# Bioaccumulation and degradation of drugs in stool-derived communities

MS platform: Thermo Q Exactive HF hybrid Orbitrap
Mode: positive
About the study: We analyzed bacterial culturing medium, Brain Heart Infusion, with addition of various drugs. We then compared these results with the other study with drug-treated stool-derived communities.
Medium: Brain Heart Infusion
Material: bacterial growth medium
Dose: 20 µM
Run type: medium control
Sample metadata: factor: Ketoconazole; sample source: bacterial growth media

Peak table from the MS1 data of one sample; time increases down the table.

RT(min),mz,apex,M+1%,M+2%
1.73,350.1558,1.1e6,-,-
1.73,213.0870,1.1e6,-,-
1.73,319.1614,8.2e5,-,-
1.73,124.0758,6.8e5,-,-
1.73,251.1757,6.1e5,-,-
1.74,160.1081,2.3e6,-,-
1.74,107.0706,9.9e5,-,-
1.74,245.1284,8.2e5,-,-
1.74,156.1385,4.6e5,-,-
1.74,91.0547,4.2e5,-,-
1.74,146.1540,3.5e5,-,-
1.74,522.1032,2.1e6,22,-
1.74,363.0499,2.1e6,-,-
1.74,201.0871,1.3e6,-,-
1.74,296.0330,8.2e5,-,-
1.74,534.1030,6.5e5,-,-
1.74,110.5220,6.4e5,-,-
1.74,196.1644,4.1e5,-,-
1.75,589.1198,1.3e6,-,-
1.76,114.4085,2.2e6,-,-
1.76,186.1237,9.5e5,-,-
1.76,635.1619,9.3e5,-,-
1.76,195.1606,8.5e5,-,-
1.76,150.0585,4.8e5,-,-
1.76,647.1603,4.5e5,-,-
1.76,172.1193,4.6e6,-,-
1.76,230.1441,3.2e6,-,-
1.76,435.0821,2.6e6,-,-
1.76,136.0482,1.7e6,-,-
1.76,255.0175,1.3e6,-,-
1.76,100.0873,4.9e5,-,-
1.77,440.1088,1.8e6,-,-
1.77,327.0501,1.0e6,-,-
1.78,104.1262,4.7e6,-,-
1.78,98.5124,2.7e6,-,-
1.78,261.1447,1.2e6,-,-
1.78,127.0867,9.7e5,-,-
1.78,269.1861,8.1e5,-,-
1.78,369.0319,4.7e5,-,-
1.78,158.0271,1.5e6,-,-
1.78,213.9909,8.0e5,-,-
1.78,197.1400,5.6e5,-,-
1.79,89.0424,3.6e6,-,-
1.79,102.0916,3.0e6,-,-
1.79,170.1288,7.1e5,-,-
1.79,246.1698,4.4e5,-,-
1.80,106.0688,2.7e6,-,-
1.80,292.1290,9.3e5,-,-
1.80,312.1916,2.1e6,-,-
1.80,164.0567,7.4e5,-,-
1.81,60.0814,1.6e6,-,-
1.81,247.1190,7.0e5,-,-
1.81,89.5072,5.9e5,-,-
1.82,207.2067,3.7e6,-,-
1.82,103.1314,1.1e6,-,-
1.82,287.8887,5.8e5,-,-
1.82,81.0339,3.2e6,-,-
1.82,103.8103,2.8e6,24,-
1.82,104.4074,1.3e6,-,-
1.83,188.1281,4.5e6,10,-
1.83,104.4054,2.8e6,-,-
1.83,103.8083,1.6e6,-,-
1.83,328.9153,1.0e6,-,-
1.83,154.1056,4.5e5,-,-
1.84,251.1755,1.8e6,-,-
1.84,114.0914,1.3e6,-,-
1.84,112.0870,1.1e6,-,-
1.84,187.0866,8.9e5,-,-
1.84,200.9958,6.0e5,-,-
1.84,100.1124,4.9e5,-,-
1.85,104.0892,4.7e6,-,-
1.85,156.1020,1.4e6,-,-
1.85,285.1598,1.3e6,-,-
1.85,147.1128,7.6e5,-,-
1.85,485.3084,7.4e5,-,-
1.85,231.1060,5.8e5,-,-
1.85,164.0819,4.4e5,-,-
1.86,85.0765,4.5e6,-,-
1.86,214.1186,2.5e6,-,-
1.86,747.3712,2.0e6,50,-
1.86,180.1019,1.8e6,-,-
1.86,208.1809,1.3e6,-,-
1.86,311.1060,6.0e5,-,-
1.86,217.0643,4.3e5,-,-
1.86,243.1453,4.1e5,-,-
1.86,186.0762,2.7e6,-,-
1.86,83.0608,1.2e6,-,-
1.86,272.1283,9.7e5,-,-
1.86,390.1762,7.6e5,-,-
1.86,510.2921,4.0e5,-,-
1.86,609.3608,3.8e5,-,-
1.86,235.1442,3.7e5,-,-
1.86,299.1755,3.6e5,-,-
1.87,230.1024,4.2e6,-,-
1.87,197.1286,3.6e6,15,-
1.87,216.0856,1.9e6,-,-
1.87,158.0925,1.9e6,-,-
1.87,469.2659,5.4e5,-,-
1.87,128.0821,4.5e5,-,-
1.87,487.2764,4.5e5,-,-
1.87,171.1129,3.7e5,-,-
1.87,98.0716,3.5e5,-,-
1.87,181.0973,3.4e5,-,-
1.88,153.1023,4.7e6,-,-
1.88,125.0905,8.8e5,-,-
1.88,89.0601,5.4e5,-,-
1.88,413.2398,5.2e5,-,-
1.88,212.0919,4.8e5,-,-
1.88,267.1706,4.7e5,-,-
1.88,198.1126,3.6e5,-,-
1.88,151.0754,2.3e6,10,-
1.88,168.1020,1.7e6,-,-
1.88,231.1339,1.0e6,-,-
1.88,182.0812,9.4e5,-,-
1.88,270.1895,5.3e5,-,-
1.88,313.2124,5.2e5,-,-
1.88,212.1030,4.9e5,-,-
1.88,328.1868,4.5e5,-,-
1.88,354.1661,3.8e5,-,-
1.89,378.2395,9.8e5,-,-
1.89,86.0605,8.0e5,-,-
1.89,220.1082,6.7e5,-,-
1.89,651.3715,3.7e5,-,-
1.90,90.0554,3.0e6,-,-
1.90,176.0919,9.5e5,-,-
1.90,261.1235,9.3e5,-,-
1.90,293.1135,9.2e5,-,-
1.90,264.1134,9.0e5,-,-
1.90,310.2127,8.6e5,-,-
1.90,219.1129,6.0e5,-,-
1.90,307.1442,4.5e5,-,-
1.90,331.1977,4.4e5,-,-
1.90,167.0695,3.8e5,-,-
1.90,325.1872,3.6e5,-,-
1.90,269.1861,3.4e6,-,-
1.90,505.2297,2.5e6,23,-
1.90,237.1598,1.6e6,13,-
1.90,542.2827,1.1e6,33,-
1.90,155.0816,1.0e6,-,-
1.90,271.1439,8.2e5,-,-
1.90,586.3817,8.0e5,43,-
1.90,568.2982,7.9e5,39,-
1.90,398.2400,7.9e5,-,-
1.90,489.3078,7.7e5,37,-
1.90,347.1970,7.3e5,-,-
1.90,305.1498,7.0e5,-,-
1.90,416.3233,6.7e5,-,-
1.90,590.2835,6.0e5,-,-
1.90,370.0699,4.9e5,-,-
1.90,521.2245,4.5e5,-,-
1.90,503.2531,4.3e5,-,-
1.90,372.2245,4.2e5,-,-
1.90,265.1181,4.2e5,-,-
1.90,365.0910,3.9e5,-,-
1.90,304.1742,3.7e5,-,-
1.90,129.0660,3.6e5,-,-
1.91,232.1544,2.3e6,12,-
1.91,264.1344,1.8e6,16,-
1.91,275.1028,1.3e6,-,-
1.91,270.1450,1.0e6,-,-
1.91,329.0432,9.7e5,-,-
1.91,455.3232,9.2e5,26,-
1.91,520.2409,8.2e5,-,-
1.91,211.1078,7.3e5,-,-
1.91,399.2241,7.0e5,-,-
1.91,382.1836,6.5e5,-,-
1.91,324.1290,6.0e5,-,-
1.91,127.0868,5.6e5,-,-
1.91,224.1283,5.2e5,-,-
1.91,239.1502,4.5e5,-,-
1.91,180.1132,4.0e5,-,-
1.91,84.0452,3.8e5,-,-
1.91,136.0758,3.8e5,-,-
1.91,478.2663,3.4e5,-,-
1.92,507.2818,1.8e6,31,-
1.92,324.2031,1.7e6,19,-
1.92,324.0642,1.2e6,18,-
1.92,479.2119,1.1e6,37,-
1.92,169.2571,1.1e6,-,-
1.92,501.2711,8.7e5,-,-
1.92,113.0712,7.5e5,-,-
1.92,68.1300,6.9e5,-,-
1.92,110.0604,6.2e5,-,-
1.92,66.1159,6.2e5,-,-
1.92,511.1492,5.5e5,-,-
1.92,431.2656,5.0e5,-,-
1.92,372.2129,4.9e5,-,-
1.92,256.1332,4.5e5,-,-
1.92,369.2136,3.4e5,-,-
1.92,190.1074,2.2e6,9,-
1.92,153.0408,2.1e6,-,-
1.92,120.0810,2.1e6,12,-
1.92,196.1446,7.1e5,-,-
1.92,266.1866,6.9e5,-,-
1.92,80.0250,5.8e5,-,-
1.92,312.1302,5.7e5,-,-
1.92,230.1157,5.5e5,-,-
1.92,140.1071,5.2e5,-,-
1.92,581.3661,4.1e5,-,-
1.92,84.1264,3.9e5,-,-
